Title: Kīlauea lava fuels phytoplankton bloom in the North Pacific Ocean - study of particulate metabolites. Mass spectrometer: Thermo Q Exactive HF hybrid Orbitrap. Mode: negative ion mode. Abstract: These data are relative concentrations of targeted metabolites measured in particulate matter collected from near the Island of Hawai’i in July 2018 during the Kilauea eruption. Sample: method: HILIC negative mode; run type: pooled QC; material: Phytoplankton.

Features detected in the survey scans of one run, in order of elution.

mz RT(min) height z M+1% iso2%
75.9934 6.20 8.5e4 - - -
346.9238 6.22 1.1e5 - - -
60.9797 6.22 1.1e5 - - -
152.9704 6.22 6.7e4 - - -
61.0269 6.23 1.8e5 - - -
426.8392 6.25 8.0e4 - - -
348.8698 6.25 6.9e4 - - -
72.9919 6.27 8.5e4 - - -
238.1087 6.27 8.3e4 - - -
60.9752 6.27 7.9e4 - - -
61.0099 6.28 9.0e4 - - -
61.0170 6.30 1.3e5 - - -
226.1084 6.30 9.3e4 - - -
105.9348 6.30 6.2e4 - - -
60.9741 6.31 1.0e5 - - -
273.8834 6.31 7.7e4 - - -
61.0034 6.33 2.2e5 - - -
138.0187 6.33 9.4e4 - - -
63.9995 6.33 8.0e4 - - -
148.1123 6.33 6.3e4 - - -
281.2489 6.36 1.3e5 - - -
306.0690 6.41 1.5e5 - - -
473.2833 6.41 1.1e5 - - -
60.9669 6.44 1.2e5 - - -
61.0270 6.47 2.0e5 - - -
124.9904 6.47 8.9e4 - - -
170.0817 6.47 5.1e4 - - -
268.9463 6.48 2.3e5 - - -
211.2815 6.48 7.1e4 - - -
82.9530 6.50 7.2e4 - - -
148.1124 6.50 6.0e4 - - -
135.0302 6.51 1.6e5 - - -
265.1484 6.51 1.0e5 - - -
109.0397 6.55 2.4e5 - - -
132.0557 6.55 1.9e5 - - -
61.0268 6.55 1.7e5 - - -
123.0554 6.55 9.2e4 - - -
273.8835 6.55 7.6e4 - - -
128.0343 6.55 5.8e4 - - -
213.0737 6.56 2.7e5 - - -
117.0911 6.56 6.2e4 - - -
61.0091 6.58 1.2e5 - - -
214.0813 6.59 1.9e5 - - -
60.9566 6.59 1.8e5 - - -
116.9489 6.59 8.1e4 - - -
61.0367 6.61 7.8e4 - - -
156.9957 6.62 7.9e4 - - -
227.7184 6.65 1.3e5 - - -
61.0096 6.65 9.2e4 - - -
325.1848 6.65 8.2e4 - - -
115.0391 6.65 8.1e4 - - -
338.9095 6.65 7.2e4 - - -
136.9570 6.68 8.4e4 - - -
140.9854 6.70 2.1e5 - - -
136.9358 6.72 6.8e4 - - -
428.8372 6.72 5.9e4 - - -
224.0449 6.72 5.3e4 - - -
60.9745 6.73 9.6e4 - - -
140.0707 6.73 6.0e4 - - -
338.9100 6.76 8.7e4 - - -
152.9704 6.76 6.3e4 - - -
134.9808 6.78 6.3e4 - - -
60.9670 6.79 8.4e4 - - -
473.2836 6.81 9.1e4 - - -
137.0266 6.82 8.2e4 - - -
60.9792 6.84 1.2e5 - - -
107.0352 6.85 2.7e5 - - -
60.9474 6.85 2.0e5 - - -
77.9684 6.87 1.9e5 - - -
61.0359 6.87 1.8e5 - - -
117.0183 6.87 4.5e4 - - -
61.0023 6.90 2.1e5 - - -
78.9657 6.92 2.0e5 - - -
61.0272 6.92 1.7e5 - - -
426.8389 6.92 9.5e4 - - -
128.0343 6.92 8.1e4 - - -
222.9697 6.92 7.7e4 - - -
283.1303 6.92 6.9e4 - - -
72.9919 6.93 1.2e5 - - -
206.1629 6.93 7.3e4 - - -
117.0910 6.93 6.4e4 - - -
152.0014 6.95 8.9e4 - - -
238.1086 6.95 6.2e4 - - -
227.7184 6.98 1.1e5 - - -
101.0232 6.99 5.6e4 - - -
167.0533 6.99 5.5e4 - - -
82.9529 7.02 9.1e4 - - -
211.2816 7.02 6.3e4 - - -
169.0975 7.04 3.0e5 - - -
311.1692 7.04 8.6e4 - - -
156.9958 7.04 7.4e4 - - -
212.8725 7.04 6.4e4 - - -
156.9432 7.05 1.4e5 - - -
310.9024 7.05 1.0e5 - - -
140.9647 7.05 8.1e4 - - -
281.2486 7.05 4.6e4 - - -
196.9032 7.07 1.4e5 - - -
130.0864 7.08 1.8e5 - - -
134.8937 7.08 1.1e5 - - -
473.2831 7.08 8.3e4 - - -
